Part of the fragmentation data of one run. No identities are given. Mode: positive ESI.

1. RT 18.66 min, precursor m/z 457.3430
111.0821  20.7%
137.8283  15.6%
149.1304  17.5%
185.0549  23.6%
187.0313  18.2%
191.1118  17.1%
237.2175  18.6%
238.1503  20.7%
244.1712  16.4%
351.2163  21.5%
388.4395  17.1%
398.3162  21.1%
422.3592  16.4%
454.3088  22.2%
455.3099  100.0%
455.3893  16.4%
455.5423  16.0%
455.8015  20.0%

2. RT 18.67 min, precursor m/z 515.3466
225.1497  6.1%
226.9517  5.9%
288.0166  6.2%
289.1392  6.1%
311.9307  6.2%
313.2236  6.5%
351.2163  7.0%
365.3281  10.1%
427.4054  7.6%
451.3200  17.5%
452.3237  6.9%
452.8445  6.6%
469.3293  8.2%
471.2834  6.9%
477.3195  10.4%
478.3440  6.6%
513.3472  14.1%
515.3525  100.0%

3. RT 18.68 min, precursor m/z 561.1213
103.0074  6.6%
111.0824  5.8%
129.9371  6.1%
158.9625  6.3%
206.1764  5.8%
313.2860  7.1%
373.3462  5.9%
395.7195  7.7%
414.2919  6.8%
461.7795  6.7%
463.3505  6.3%
519.3452  6.4%
529.4498  6.7%
543.7607  6.2%
559.0387  5.8%
559.1304  100.0%
559.3792  67.8%
561.1289  33.8%

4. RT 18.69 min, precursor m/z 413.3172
125.1317  9.5%
146.8558  9.3%
156.0873  8.8%
160.1164  9.5%
193.1234  8.4%
213.1243  8.8%
237.1690  9.3%
241.1983  11.5%
243.2117  10.7%
283.2340  14.7%
323.2327  8.8%
371.1618  18.6%
373.2714  12.3%
373.3462  9.1%
393.3179  20.2%
411.2791  8.8%
411.3306  26.1%
413.3232  100.0%

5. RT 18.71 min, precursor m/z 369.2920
111.8767  41.3%
151.0580  42.2%
237.1565  38.5%
248.3130  43.1%
266.9955  49.5%
267.1070  45.0%
284.3134  48.6%
285.0065  65.1%
301.1451  47.7%
326.1234  43.1%
329.2544  67.0%
330.6644  40.4%
340.1708  42.2%
346.1215  39.4%
352.2657  40.4%
355.0697  100.0%
367.1145  68.8%
367.2365  46.8%

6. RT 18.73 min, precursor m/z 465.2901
118.1232  9.5%
151.9568  12.2%
207.9395  8.5%
223.0608  9.7%
226.9447  10.4%
258.0823  9.3%
289.1117  8.7%
322.0915  11.6%
414.6510  9.3%
429.2712  26.5%
430.2774  18.2%
440.0555  11.4%
447.2846  78.3%
448.2916  18.0%
449.2919  9.3%
463.2918  16.4%
463.3492  12.8%
465.2936  100.0%

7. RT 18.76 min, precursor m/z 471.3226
121.0991  5.8%
158.9673  10.1%
161.1252  5.3%
203.1295  5.2%
205.0801  5.2%
217.1176  5.4%
219.1842  5.3%
221.9687  5.1%
265.9617  5.8%
293.8663  5.1%
394.0974  5.2%
413.4451  6.6%
451.2995  5.2%
452.4258  5.2%
468.2771  5.3%
469.3326  9.6%
469.5399  5.8%
471.3256  100.0%

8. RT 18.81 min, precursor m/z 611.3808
203.0455  3.7%
226.9528  8.1%
261.1274  3.6%
354.1582  4.1%
373.2725  3.5%
388.1966  3.4%
409.8106  3.4%
501.3231  7.3%
510.2061  12.7%
524.2051  4.9%
537.2228  6.3%
539.2388  100.0%
540.2393  14.4%
583.2383  11.1%
591.5543  3.5%
608.3889  4.8%
609.2604  8.0%
611.3900  52.9%

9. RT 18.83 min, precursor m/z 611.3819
201.0323  4.9%
217.1020  8.7%
287.1351  6.2%
385.2053  4.8%
440.7694  4.8%
501.3258  16.5%
502.3163  4.9%
509.3313  4.9%
510.1840  7.2%
539.2391  100.0%
540.2414  17.4%
541.1809  5.1%
544.2783  5.5%
569.3183  6.5%
578.3439  5.0%
609.2713  10.4%
609.4050  9.2%
611.3903  69.4%

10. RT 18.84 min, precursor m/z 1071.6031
169.8006  3.5%
179.1006  3.6%
221.1927  5.2%
226.9448  3.9%
539.2396  100.0%
540.2387  41.6%
540.3246  3.7%
541.2454  7.2%
581.3622  3.6%
583.2200  7.4%
593.2676  11.3%
594.2658  3.8%
612.8767  3.5%
614.9628  3.6%
615.2548  80.7%
616.2593  40.8%
617.2574  12.0%
619.2850  5.7%

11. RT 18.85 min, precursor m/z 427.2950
159.1167  6.9%
163.1489  7.9%
191.1091  5.7%
192.1147  7.6%
199.8999  6.8%
215.1831  13.4%
219.2223  6.4%
285.1863  8.0%
287.2369  6.1%
307.2780  6.1%
311.2963  6.1%
323.2861  7.4%
325.2574  7.1%
365.3243  6.2%
409.2928  6.8%
425.2332  7.3%
425.3273  7.5%
427.2988  100.0%

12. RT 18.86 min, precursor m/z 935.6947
249.1853  6.7%
285.1560  6.5%
327.1914  7.3%
479.3484  100.0%
479.4155  7.8%
480.3497  36.0%
481.3619  9.0%
485.3028  6.5%
498.3407  8.1%
499.3781  9.0%
501.3231  9.1%
505.3084  8.3%
506.3151  10.4%
539.2346  6.2%
627.3903  6.2%
757.9234  6.3%
803.3914  6.5%
826.6477  7.4%

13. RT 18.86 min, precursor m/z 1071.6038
204.1546  9.7%
325.0133  8.7%
445.1310  8.2%
501.3213  11.4%
505.3260  9.2%
539.2428  100.0%
540.2420  29.8%
541.2415  9.5%
571.3922  8.3%
580.6930  8.9%
583.2181  8.3%
590.3105  8.0%
614.2092  11.6%
615.2537  72.2%
616.2596  37.3%
616.3366  8.5%
617.2612  16.2%
1069.1605  8.0%

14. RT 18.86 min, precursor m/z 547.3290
151.1068  5.7%
237.1286  5.1%
298.3458  4.1%
323.1895  4.2%
369.3909  5.0%
475.2887  4.9%
481.2541  5.4%
482.3200  4.2%
501.3292  100.0%
502.3329  28.0%
503.3399  8.4%
508.3491  4.2%
519.1536  4.2%
544.3091  4.5%
545.3690  13.7%
545.4084  10.4%
545.4745  4.7%
547.3365  7.1%

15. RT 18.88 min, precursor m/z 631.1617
173.0784  21.5%
207.0318  13.5%
217.1087  21.0%
232.1232  11.4%
276.7498  11.2%
341.2697  11.9%
371.1116  16.2%
428.0771  13.7%
430.9071  16.9%
454.3674  11.6%
478.2929  12.6%
628.0799  12.6%
628.3647  12.3%
629.1948  26.0%
629.3959  16.2%
629.4451  18.0%
629.4859  16.7%
631.1699  100.0%

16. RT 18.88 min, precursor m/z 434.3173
95.1148  5.6%
137.1355  5.6%
149.0212  7.3%
156.0400  5.8%
173.0850  5.7%
209.0816  6.3%
217.1156  5.6%
264.7282  5.4%
321.1503  5.0%
321.6820  6.9%
372.0974  5.0%
384.0516  5.7%
393.2804  5.2%
394.9914  4.9%
413.3647  4.9%
413.4033  4.9%
431.3463  8.2%
434.3229  100.0%

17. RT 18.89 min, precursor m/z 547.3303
105.0680  7.8%
133.1007  7.4%
261.1298  8.4%
277.1473  7.7%
289.8104  7.5%
399.9873  8.4%
451.3348  9.0%
481.2733  8.5%
490.3954  7.2%
500.7768  6.9%
501.3301  100.0%
502.3348  44.3%
503.3322  9.0%
504.3597  10.3%
511.8161  8.4%
532.4446  9.6%
545.3674  12.0%
547.3331  18.2%

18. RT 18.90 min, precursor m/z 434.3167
113.0800  24.3%
149.0198  53.2%
154.1438  24.3%
173.0823  25.4%
189.1581  26.0%
226.9505  26.0%
227.9393  28.4%
334.9092  29.0%
348.9827  24.3%
365.1540  24.8%
367.2822  100.0%
368.2844  42.0%
369.7093  32.0%
373.2000  25.4%
373.3116  24.3%
431.2687  30.8%
431.3118  26.6%
432.2592  26.0%

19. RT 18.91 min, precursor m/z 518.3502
155.0669  7.9%
217.0973  9.0%
226.9488  7.9%
233.0794  8.1%
276.9816  8.7%
300.8235  9.2%
356.1994  8.1%
407.3210  8.5%
420.1869  8.7%
463.3291  8.1%
479.3480  20.4%
480.3539  13.5%
497.3474  18.6%
500.3497  11.6%
511.7260  9.2%
515.3574  33.4%
516.3504  31.2%
518.3575  100.0%

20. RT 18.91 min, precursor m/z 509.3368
125.0850  5.4%
173.0758  10.0%
263.1535  5.4%
375.2214  8.0%
421.2157  11.4%
439.2391  5.7%
439.3154  6.2%
441.2876  5.4%
465.3471  9.1%
471.7426  6.3%
476.7358  5.4%
478.6673  5.8%
488.4624  6.0%
495.3443  6.2%
507.2578  10.6%
507.3307  11.3%
507.3807  9.3%
509.3427  100.0%

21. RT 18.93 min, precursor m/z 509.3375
173.1267  4.4%
174.9937  4.8%
225.0038  5.6%
232.1321  5.2%
235.0463  4.6%
255.1528  4.4%
301.1927  4.5%
313.2734  6.2%
319.1699  4.7%
362.2044  5.0%
371.1493  8.9%
427.2580  4.8%
439.1506  8.3%
441.2910  5.6%
469.3417  4.7%
498.1120  5.1%
507.3290  14.0%
509.3426  100.0%

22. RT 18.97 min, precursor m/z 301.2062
129.0762  11.2%
133.0844  7.5%
173.0795  8.0%
184.8873  7.3%
232.1623  8.6%
239.1375  8.2%
239.2021  7.3%
239.2329  7.1%
243.0934  7.7%
258.2464  6.6%
267.0191  7.3%
283.0414  10.2%
284.1824  6.9%
285.8120  6.6%
299.1029  8.4%
299.1442  8.4%
299.2430  6.0%
301.2086  100.0%

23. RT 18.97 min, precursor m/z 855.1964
173.0742  8.4%
223.0613  9.0%
244.1310  8.4%
266.9573  8.1%
302.2123  10.7%
359.0293  8.7%
371.1683  10.4%
431.2742  8.1%
431.3032  8.6%
461.2273  8.2%
463.2920  8.9%
465.3134  11.2%
469.3253  16.9%
491.3384  8.9%
721.5035  12.3%
852.6011  10.0%
853.5730  19.9%
855.2046  100.0%

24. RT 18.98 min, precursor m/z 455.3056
95.0506  9.4%
125.0937  9.9%
150.0591  10.3%
171.2071  10.7%
185.1336  9.6%
195.1586  9.9%
219.1723  14.6%
240.1460  10.9%
252.1792  11.1%
329.2470  9.2%
361.2389  11.7%
407.4490  10.5%
422.3555  9.6%
438.4171  14.6%
442.2302  9.9%
452.4027  11.3%
453.2643  12.1%
455.3090  100.0%

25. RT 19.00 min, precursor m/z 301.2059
134.0899  65.3%
159.1884  75.0%
169.0888  56.9%
184.8983  54.2%
190.2355  51.4%
196.1835  63.9%
211.9115  52.8%
216.0955  100.0%
222.7466  61.1%
232.1080  58.3%
235.0678  55.6%
236.0882  55.6%
240.2348  62.5%
255.1276  90.3%
257.2442  66.7%
258.2495  59.7%
285.1768  81.9%
299.0757  58.3%

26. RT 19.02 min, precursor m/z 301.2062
133.0800  3.9%
178.9362  3.6%
181.2276  3.3%
183.8147  3.5%
184.0036  5.1%
216.8979  4.0%
241.1395  4.5%
257.1152  3.4%
258.2505  4.6%
267.0162  3.6%
271.9006  3.5%
275.0505  4.7%
275.2552  3.5%
283.1690  3.7%
294.3275  3.2%
298.6904  4.2%
301.2104  100.0%

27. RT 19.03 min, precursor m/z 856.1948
76.8927  9.7%
184.8875  9.0%
185.1989  9.0%
250.1733  13.4%
301.2076  17.9%
302.2209  10.8%
362.2950  10.7%
408.3109  23.7%
469.3196  11.8%
471.3498  13.2%
473.3024  23.7%
852.5996  10.5%
853.4433  10.7%
853.5231  25.2%
853.5574  12.6%
853.7051  15.5%
853.7455  9.4%
856.2059  100.0%

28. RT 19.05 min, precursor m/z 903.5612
86.9010  5.6%
187.0917  5.2%
217.1021  7.5%
225.1355  5.2%
351.1465  5.8%
421.2200  6.2%
435.3215  7.8%
441.0766  6.0%
457.3295  5.4%
462.3701  5.3%
463.2790  100.0%
464.2841  23.6%
465.2957  10.2%
469.2992  5.3%
483.3005  5.8%
575.4211  5.4%
901.5412  5.4%
901.8004  7.2%

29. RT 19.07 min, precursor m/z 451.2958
137.0516  7.4%
143.8515  9.8%
173.0823  25.1%
193.0872  8.4%
219.1697  7.2%
226.9506  9.4%
249.1431  7.0%
323.0900  7.5%
339.2944  7.1%
345.2744  7.2%
381.3027  7.2%
390.2588  7.5%
395.2941  9.9%
431.0352  7.1%
448.3323  8.2%
449.2986  74.4%
449.3733  17.3%
451.3012  100.0%

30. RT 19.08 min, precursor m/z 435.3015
95.0856  26.0%
123.1072  31.8%
156.9863  27.2%
167.0427  26.0%
183.0895  26.0%
217.1070  49.7%
223.1151  25.4%
273.3170  31.8%
283.2810  30.1%
301.2148  39.3%
320.8543  26.0%
357.3525  45.7%
361.3189  39.9%
379.3116  34.1%
397.3247  27.7%
405.9885  27.2%
433.2936  27.2%
435.3009  100.0%

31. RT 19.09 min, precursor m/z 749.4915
217.1049  100.0%
257.1535  57.3%
265.9649  82.0%
301.2104  56.2%
309.1326  78.7%
327.2893  61.8%
423.2629  64.1%
430.8946  59.6%
437.2016  62.9%
468.1355  59.6%
494.2109  66.3%
557.3317  59.6%
585.3607  57.3%
604.3484  76.4%
648.3477  62.9%
744.3859  65.2%
745.4185  61.8%
747.6967  74.1%

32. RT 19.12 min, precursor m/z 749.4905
132.9997  44.9%
158.9626  47.9%
217.1039  100.0%
262.1278  50.0%
264.1295  46.9%
265.1462  53.0%
364.2836  51.0%
391.7662  51.0%
437.2892  53.0%
456.3189  57.1%
551.2636  62.2%
591.3957  49.0%
683.5020  65.3%
711.0245  46.9%
725.4531  45.9%
745.5651  46.9%
747.3759  75.5%
747.5776  52.0%

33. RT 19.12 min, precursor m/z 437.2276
55.9802  12.4%
132.0877  9.2%
137.0120  9.4%
137.1339  10.1%
147.1189  9.7%
177.1596  9.6%
191.1766  27.1%
203.1789  14.2%
204.1779  9.4%
217.1958  9.6%
232.2173  9.2%
247.1771  12.5%
328.2227  9.6%
357.3555  15.4%
358.3540  9.2%
371.1662  18.3%
419.3781  9.7%
437.2326  100.0%

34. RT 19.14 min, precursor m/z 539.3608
129.9826  36.7%
131.9574  19.9%
254.1844  27.1%
265.9622  29.9%
270.9793  20.7%
281.0544  22.7%
353.3205  21.1%
362.2049  23.1%
402.3954  22.3%
449.3354  30.3%
457.3551  19.1%
479.3494  100.0%
480.3558  36.2%
481.3696  44.6%
491.3058  26.3%
495.3364  22.3%
537.3532  37.5%
537.5109  28.3%

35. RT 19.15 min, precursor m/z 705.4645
216.9340  35.8%
217.1021  47.3%
223.0766  33.3%
226.1370  32.1%
226.9511  61.2%
254.9879  30.9%
362.9306  38.2%
393.2609  32.1%
430.9148  100.0%
472.3601  38.2%
477.3127  30.3%
499.3153  65.4%
500.3406  34.5%
501.3304  32.7%
556.4208  38.2%
637.3170  38.8%
703.4563  64.8%
703.5216  68.5%

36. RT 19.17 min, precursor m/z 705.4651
158.9658  26.0%
173.0698  25.1%
217.1033  59.0%
226.9484  63.3%
256.1538  26.5%
271.0750  24.2%
373.2204  24.2%
496.2898  24.2%
498.8916  44.2%
499.3135  30.2%
500.3127  32.1%
547.4817  26.0%
565.3547  24.7%
697.1368  27.0%
701.4106  36.7%
703.2023  100.0%
703.2850  28.4%
703.4756  24.7%

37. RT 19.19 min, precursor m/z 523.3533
120.9530  18.3%
157.1889  19.0%
188.1447  19.0%
217.0998  38.0%
261.1330  36.1%
284.1772  20.4%
305.1359  17.9%
307.7860  18.3%
335.2968  22.3%
467.3583  18.3%
479.3480  43.8%
480.3607  19.3%
481.3333  21.9%
481.3663  29.9%
483.3618  19.7%
504.4422  26.3%
520.3183  21.2%
521.3474  100.0%

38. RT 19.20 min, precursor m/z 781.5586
122.0918  7.1%
166.9816  6.7%
184.0726  16.9%
217.1032  10.7%
251.0914  6.5%
303.1143  8.0%
316.0890  6.4%
327.2267  11.9%
373.2669  6.5%
452.3266  8.0%
474.3722  6.5%
499.3180  100.0%
500.3209  36.9%
501.3338  8.4%
502.3906  6.3%
778.5934  8.8%
779.5531  46.7%
781.5609  14.9%

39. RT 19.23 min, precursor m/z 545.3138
98.1041  6.0%
150.1255  6.4%
221.1341  5.5%
262.1251  5.9%
305.1374  7.1%
396.8734  7.1%
403.3349  6.0%
474.3194  7.1%
477.2759  5.9%
481.2367  10.2%
499.3156  100.0%
500.3216  45.8%
501.3216  19.4%
527.4608  6.8%
542.3705  9.0%
543.3536  10.0%
543.3906  11.8%
543.4965  6.9%

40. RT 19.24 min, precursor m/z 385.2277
92.0573  41.5%
109.0612  39.0%
145.1076  44.1%
191.0849  41.5%
259.1236  32.2%
287.1096  38.1%
302.1611  31.4%
315.1120  30.5%
326.3504  44.1%
327.2339  52.6%
328.2239  35.6%
337.2666  33.9%
342.1124  31.4%
353.8296  50.0%
354.7549  38.1%
383.1942  31.4%
383.2280  42.4%
383.2747  100.0%

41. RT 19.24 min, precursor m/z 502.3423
143.1078  40.8%
189.1638  40.8%
194.0374  35.2%
227.1259  55.2%
227.9545  37.6%
236.1404  40.8%
434.2314  38.4%
437.2360  100.0%
444.3138  37.6%
449.3668  36.8%
463.2826  56.0%
464.2779  53.6%
483.3662  80.0%
484.3681  43.2%
499.2345  37.6%
499.3711  72.8%
500.3349  60.0%
500.3750  58.4%

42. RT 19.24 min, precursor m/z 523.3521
150.0448  6.7%
170.9289  6.7%
211.0896  8.0%
217.1024  16.3%
261.1252  14.6%
351.4226  8.9%
419.2824  6.8%
453.3442  6.8%
466.4149  7.5%
466.9567  7.3%
481.3513  10.7%
482.3342  7.4%
483.3781  10.1%
486.2833  8.7%
498.3683  9.0%
521.3393  28.2%
521.4554  17.6%
523.3579  100.0%

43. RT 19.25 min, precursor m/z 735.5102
136.0609  52.2%
158.9626  52.2%
174.0842  54.4%
189.0598  51.1%
212.0305  52.2%
217.1000  100.0%
279.1391  57.6%
313.9471  52.2%
369.1892  53.3%
371.1537  54.4%
378.3859  56.5%
441.2941  53.3%
551.2685  63.1%
587.3903  59.8%
646.4087  69.6%
710.1918  64.2%
718.6025  58.7%
732.5181  60.9%

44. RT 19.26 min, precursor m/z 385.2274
84.9510  23.1%
149.1370  21.2%
191.0851  29.8%
255.2617  21.2%
256.8477  23.1%
265.8115  21.2%
301.1590  21.2%
327.2275  21.2%
337.2743  22.6%
340.3847  23.1%
341.3744  30.8%
346.1669  30.8%
353.2087  23.1%
369.1170  21.6%
375.3147  35.1%
382.1862  29.8%
382.8363  22.6%
383.2845  100.0%

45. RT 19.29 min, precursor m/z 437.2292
107.0851  55.7%
163.1454  49.5%
169.0242  45.3%
189.1603  44.3%
208.0038  58.8%
240.9728  56.7%
244.1034  43.3%
289.0418  43.3%
309.2007  43.3%
342.2154  48.4%
357.3513  100.0%
359.4223  49.5%
369.1891  50.5%
371.1688  44.3%
375.9042  43.3%
411.3399  44.3%
421.2812  47.4%
421.3561  68.0%

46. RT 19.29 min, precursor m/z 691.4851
194.9950  8.0%
217.1047  10.8%
230.0326  8.2%
262.1375  9.8%
278.1490  8.6%
455.1528  8.3%
533.4235  9.0%
561.3802  8.5%
604.4974  8.5%
623.2452  8.5%
641.4386  8.8%
671.6184  11.7%
688.4252  8.2%
688.5245  9.5%
689.1699  8.3%
689.4619  12.9%
689.4990  14.5%
691.4915  100.0%

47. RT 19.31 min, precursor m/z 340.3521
97.0656  9.3%
111.0759  8.9%
114.1277  9.1%
116.1094  8.6%
154.1311  7.9%
184.9845  9.1%
203.0498  6.4%
239.1636  6.1%
265.2427  8.2%
276.7160  6.6%
296.2181  6.6%
299.9638  8.9%
338.3557  10.4%
340.3550  100.0%

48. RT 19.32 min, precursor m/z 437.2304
51.0086  7.6%
109.1003  7.1%
123.0892  7.1%
134.0182  6.7%
137.1375  7.8%
205.0656  8.3%
209.0696  7.4%
226.1154  8.7%
301.2855  7.4%
334.3076  7.6%
357.3524  24.8%
358.3448  15.2%
371.1590  12.6%
372.1641  9.0%
385.6554  7.8%
421.3659  13.8%
422.3551  7.6%
437.2326  100.0%

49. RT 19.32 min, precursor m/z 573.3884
173.0800  91.3%
197.1208  61.2%
207.1831  55.0%
232.9755  66.2%
265.9596  65.0%
275.1621  55.0%
438.1791  56.3%
451.2661  63.7%
456.8218  60.0%
477.3085  71.2%
478.7271  58.7%
498.9066  62.5%
505.3000  57.5%
524.3242  100.0%
570.2961  71.2%
571.3981  75.0%
571.4848  100.0%
571.8442  56.3%

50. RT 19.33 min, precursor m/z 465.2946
123.1136  7.8%
149.1364  7.6%
160.1817  7.5%
168.0678  15.9%
201.9001  9.0%
217.1908  8.1%
235.0980  7.6%
239.1467  8.1%
319.7638  9.2%
322.1992  7.8%
349.0825  7.6%
357.2401  15.8%
359.2292  7.3%
427.3481  9.5%
451.6978  8.1%
463.2885  9.0%
463.3578  14.1%
465.3008  100.0%

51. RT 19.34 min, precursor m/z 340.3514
91.0515  6.4%
100.0711  8.1%
102.0894  8.6%
132.0760  5.6%
142.9385  5.9%
173.0585  6.2%
196.1190  7.3%
203.0524  5.5%
205.0430  6.1%
216.1068  6.4%
249.0975  7.5%
279.0952  6.8%
301.1372  6.2%
301.2132  6.5%
326.3209  5.9%
338.2095  6.4%
338.2461  6.1%
340.3551  100.0%

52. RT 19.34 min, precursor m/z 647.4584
129.8734  42.4%
158.9650  38.4%
189.1414  36.8%
217.1028  100.0%
218.1011  53.6%
261.1325  38.4%
367.2444  42.4%
373.7841  44.0%
374.4270  36.8%
453.2897  38.4%
505.3114  40.8%
506.2783  40.0%
511.3605  55.2%
524.3184  38.4%
577.3689  38.4%
627.5751  38.4%
644.5580  46.4%
644.6006  61.6%

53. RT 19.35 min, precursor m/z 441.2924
109.0983  38.6%
129.9878  36.4%
163.1425  46.0%
191.1785  71.6%
284.8840  32.4%
305.1466  34.1%
306.8875  44.9%
363.2997  32.4%
371.1650  84.7%
372.1582  39.2%
406.3167  47.2%
425.3740  100.0%
426.3741  32.4%
438.2292  40.3%
438.4075  32.9%
439.2298  48.3%
439.2616  39.2%
439.3335  62.5%

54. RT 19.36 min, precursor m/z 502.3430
136.1140  8.3%
171.1003  8.6%
175.1463  7.1%
205.0715  7.0%
216.1098  8.6%
226.9550  16.2%
265.9598  7.3%
306.0617  8.5%
377.7813  7.9%
404.2772  8.9%
433.3185  7.6%
441.2931  10.2%
450.2227  7.1%
463.3155  9.1%
499.3544  10.3%
499.9758  8.8%
500.3510  13.3%
502.3479  100.0%

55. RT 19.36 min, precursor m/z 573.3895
90.9756  5.5%
122.0955  5.5%
142.0404  6.0%
173.0829  7.9%
212.0312  8.4%
230.0355  14.2%
233.0771  6.2%
295.1232  6.0%
397.9908  6.3%
480.4972  5.8%
507.3940  5.6%
524.3318  27.7%
525.3306  22.0%
526.3237  6.2%
571.3569  11.4%
571.4049  7.6%
571.5068  6.0%
573.3963  100.0%

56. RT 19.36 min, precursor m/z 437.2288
98.9810  5.2%
157.1431  5.6%
173.1056  5.5%
183.0784  5.5%
273.1290  5.2%
299.0168  5.7%
301.2788  5.6%
314.7157  5.3%
354.6903  5.6%
357.3441  6.1%
371.1554  5.8%
375.7106  5.3%
383.2932  5.9%
383.8560  6.9%
434.3355  8.1%
435.2826  14.4%
435.3842  7.6%
437.2328  100.0%

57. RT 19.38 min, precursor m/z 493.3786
179.0719  4.4%
184.8386  4.2%
195.1365  6.8%
208.1471  4.5%
217.0971  4.9%
240.1297  5.1%
245.1491  4.6%
353.2152  4.0%
364.7657  4.4%
425.1418  4.9%
427.3566  4.0%
437.2886  4.6%
451.3127  4.6%
453.3235  7.2%
490.3024  4.6%
490.3486  5.5%
491.3685  7.5%
493.3851  100.0%

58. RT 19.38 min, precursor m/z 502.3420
200.1619  5.6%
221.2491  5.4%
226.9543  6.9%
306.8911  5.4%
308.1931  5.3%
327.2026  5.1%
329.2038  5.8%
332.1572  6.6%
419.9458  5.3%
435.2599  5.5%
437.2309  7.1%
441.2850  8.9%
459.2803  6.5%
499.3534  8.5%
499.9749  7.9%
500.3087  9.2%
500.3940  5.4%
502.3477  100.0%

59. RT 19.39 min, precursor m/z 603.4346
117.0467  7.2%
129.9846  6.2%
135.0040  7.8%
150.1250  6.7%
173.0758  26.9%
265.9560  7.8%
301.2237  6.4%
327.2314  6.8%
385.2285  7.4%
435.2682  6.7%
466.2293  6.4%
503.3352  6.5%
527.9802  6.4%
533.3781  6.4%
551.9500  7.5%
593.9194  7.4%
601.4178  12.7%
603.4427  100.0%

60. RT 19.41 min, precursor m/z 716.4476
125.0560  9.2%
218.9164  9.0%
226.9523  15.7%
228.9531  9.8%
243.9409  11.5%
301.1392  10.0%
378.2811  10.4%
457.8402  11.2%
499.9665  10.2%
502.3466  9.4%
581.3909  15.5%
582.3754  9.0%
646.4017  9.0%
675.0206  8.8%
714.4323  10.8%
714.4730  9.6%
714.6481  9.6%
716.4581  100.0%

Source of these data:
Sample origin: Peltigera hymenina (lichen)
Acquired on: maXis
Method: UHPLC C18, Maxis Q-TOF, positive ESI
Extract: 50:50 acetonitrile/water
Material: lichen surface scrape
Project: Peltigera sp Lichen Average Surface Scrape
